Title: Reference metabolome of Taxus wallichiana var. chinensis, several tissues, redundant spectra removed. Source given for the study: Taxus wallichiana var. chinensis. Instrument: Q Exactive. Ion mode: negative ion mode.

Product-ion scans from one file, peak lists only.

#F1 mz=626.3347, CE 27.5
59.0139/100.0

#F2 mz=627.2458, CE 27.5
121.0295/100.0

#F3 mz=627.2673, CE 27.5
59.0139/100.0
85.0294/3.0
99.0452/2.1
109.0296/2.0
111.0454/2.1
116.9287/12.2
123.0446/2.5
135.0455/3.9
149.0611/7.6
151.0766/3.0
161.0604/3.3
165.0553/2.2
167.0705/2.4
179.0715/9.0
197.0820/10.1
207.1020/2.0
209.0826/2.4
239.0924/2.9
316.0509/2.1
377.4157/2.1
525.2345/3.7

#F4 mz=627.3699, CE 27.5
313.1811/100.0

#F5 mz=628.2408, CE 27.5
121.0294/100.0
122.0330/15.6
151.9917/16.3
182.8988/16.8
487.1190/19.2

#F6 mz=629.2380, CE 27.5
50.9223/23.6
85.0913/21.8
121.0296/100.0
194.9505/29.0

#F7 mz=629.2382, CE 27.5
59.0138/38.1
121.0297/100.0
155.9987/7.3
222.8201/6.7
232.2828/7.2
476.2075/8.9
591.2971/14.0
593.3073/9.6

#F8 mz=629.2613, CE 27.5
100.9210/2.0
121.0296/100.0
480.5094/2.3

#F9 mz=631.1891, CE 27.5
72.9931/21.5
75.0089/2.4
107.0500/2.9
111.0450/4.5
129.9975/2.2
137.0244/9.4
149.0608/4.6
155.0348/13.6
163.0036/4.5
165.0558/66.5
173.0452/11.6
177.0197/3.0
179.0346/18.3
193.0507/15.7
255.0510/100.0
257.0467/3.4
269.0471/4.0
270.0541/3.9
302.1463/2.5
463.0666/4.3
465.0820/4.3
575.2435/2.4

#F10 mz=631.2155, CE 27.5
173.0357/2.6
183.0563/4.2
215.0462/36.1
243.0770/4.6
287.0675/100.0

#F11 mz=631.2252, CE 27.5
123.0451/21.9
153.0556/100.0
315.1087/33.7

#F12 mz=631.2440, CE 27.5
99.9260/3.0
116.9286/100.0
116.9727/2.9

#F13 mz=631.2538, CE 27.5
59.0139/100.0
61.9882/2.5
71.0139/4.2
89.0243/4.9
113.0240/3.2
121.0299/3.0
125.9214/2.2
161.0598/2.3
179.0556/4.0
283.1703/15.7
343.1915/57.0
373.2028/9.4
388.2474/2.4
406.4655/2.3
433.2238/63.2
562.7071/2.5
631.2515/26.6

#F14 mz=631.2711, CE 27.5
231.1025/5.5
279.1019/8.3
307.0985/6.3
313.1446/2.6
322.1212/100.0
328.1687/11.4
329.1773/2.3
337.1450/56.5
631.2703/18.8

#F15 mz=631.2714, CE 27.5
279.1011/6.0
307.0980/3.8
322.1214/100.0
329.1753/2.0
337.1448/76.7

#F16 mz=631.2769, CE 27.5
59.0138/100.0
61.9884/4.9
121.0295/30.6
631.2740/4.9

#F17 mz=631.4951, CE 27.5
159.5749/2.0
277.2172/100.0
303.5828/2.0
460.5615/2.0

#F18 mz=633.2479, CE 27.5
59.0140/6.6
67.0130/4.9
78.9588/7.5
133.0058/5.4
141.8130/5.6
152.9960/6.8
268.9252/5.7
288.9581/6.9
336.2853/6.1
633.2471/100.0

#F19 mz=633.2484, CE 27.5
85.9181/93.3
147.0446/88.5
189.1629/91.1
238.2687/95.2
461.1554/100.0
488.9465/91.0
617.7863/95.6

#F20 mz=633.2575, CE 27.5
136.0768/6.7
148.0409/14.9
149.0480/10.1
150.0562/19.3
173.0356/10.7
174.0431/17.4
175.0504/7.3
189.0666/12.9
190.0748/21.1
217.0974/6.3
231.0777/29.6
232.0853/61.4
233.0911/6.0
243.0755/5.6
244.0822/16.9
245.0919/6.5
286.0963/9.8
315.1342/10.7
398.1707/14.1
452.1826/7.9
470.1935/59.6
633.2575/100.0

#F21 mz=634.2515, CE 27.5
59.0139/29.6
61.0179/3.3
61.9884/100.0
121.0296/27.2
122.0331/11.9

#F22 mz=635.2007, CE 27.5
122.0611/2.3
124.0766/10.2
132.0455/28.0
133.0533/28.4
134.0614/4.2
137.0247/2.2
165.0427/10.3
177.0433/8.1
178.0505/2.9
209.0328/2.7
214.1234/3.5
215.1186/7.1
241.0987/3.5
257.1296/28.8
283.1088/8.5
300.0278/3.5
301.0318/3.0
301.1198/10.7
345.1092/100.0

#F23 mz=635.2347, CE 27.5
60.9930/13.1
87.0087/2.4
88.0040/4.3
88.9880/100.0
89.0245/53.3
121.0296/2.2
146.8725/2.3
243.0383/2.1
270.0235/2.0
316.2793/2.2
471.2524/2.2
540.6317/2.2

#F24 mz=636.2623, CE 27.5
99.9260/3.2
116.9286/100.0
116.9725/3.5

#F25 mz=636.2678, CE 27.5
291.7711/81.6
415.7046/93.7
500.1270/87.2
636.2755/100.0

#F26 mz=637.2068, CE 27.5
59.0137/5.0
61.0550/2.5
62.9787/2.4
121.0295/50.0
215.9409/2.6
400.1687/2.7
403.2746/2.6
559.2206/3.1
577.1889/20.6
581.4244/3.0
637.2072/100.0

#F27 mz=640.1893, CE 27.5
117.0342/4.3
119.0502/21.7
130.0874/3.1
133.0141/4.5
145.0295/100.0
163.0400/18.6
193.0716/3.3
300.1929/3.3
339.1085/67.0

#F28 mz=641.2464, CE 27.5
59.0139/100.0
125.0251/2.5
359.1511/4.6
375.2743/2.4
455.1924/7.8
461.1843/2.0
497.2039/22.9
521.2030/2.7
539.2139/14.5
603.1155/4.4

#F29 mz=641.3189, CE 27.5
59.0138/100.0
211.1336/5.0
461.2553/4.0
479.2614/4.7
521.2749/16.2
581.2943/7.5

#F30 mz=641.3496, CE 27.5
313.1464/1.7
313.1806/7.2
328.1683/3.1
329.1761/84.8
641.3495/100.0
